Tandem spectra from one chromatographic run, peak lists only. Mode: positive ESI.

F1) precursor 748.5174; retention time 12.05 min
ProductMz: 226.951 745.844 745.501 447.293 746.502 525.348 175.132 489.328 620.901 175.948 701.803 701.476
Relative intensity: 100 62 62 40 38 36 35 35 32 31 31 30

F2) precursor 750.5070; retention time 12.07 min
ProductMz: 750.508 226.952 447.284 504.327 175.131 99.080 243.940 446.288 158.969 233.176 417.267 424.286 388.248 157.106
Relative intensity: 100 8 7 6 5 5 5 5 5 5 4 4 4 4

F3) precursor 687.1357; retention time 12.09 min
ProductMz: 687.136 409.265 679.459 505.337 467.303 447.291 380.247 563.372 175.132 496.327 158.964 621.413 685.454 117.091
Relative intensity: 100 7 6 5 5 5 4 4 4 4 4 4 3 3

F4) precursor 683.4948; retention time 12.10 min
ProductMz: 467.304 447.293 621.415 409.264 679.454 563.374 175.133 158.964 117.090 380.242 467.809 680.464 313.199 226.949
Relative intensity: 100 82 79 77 77 76 71 69 66 56 56 55 54 53

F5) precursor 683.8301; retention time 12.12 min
ProductMz: 447.288 621.418 389.251 505.335 117.091 409.264 175.133 438.287 226.950 563.380 467.302 158.964 525.858 679.457
Relative intensity: 100 83 81 80 74 73 71 69 67 62 57 53 52 50

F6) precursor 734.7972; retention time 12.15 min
ProductMz: 226.951 158.963 362.925 686.803 243.940 496.331 525.353 687.467 482.314 175.128 477.297 395.256 687.148 216.922
Relative intensity: 100 50 20 15 15 12 10 10 10 9 9 9 9 8

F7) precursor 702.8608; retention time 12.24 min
ProductMz: 226.951 158.964 362.925 430.914 90.976 294.938 227.954 298.972 363.926 566.875 498.899
Relative intensity: 100 17 17 8 6 6 2 1 1 1 1

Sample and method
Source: Rattus norvegicus
Instrument: impact
Study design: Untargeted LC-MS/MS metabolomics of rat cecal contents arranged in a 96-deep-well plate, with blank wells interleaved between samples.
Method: C18 reversed-phase UHPLC, positive mode, Bruker maXis Impact
Material: cecal content
Repository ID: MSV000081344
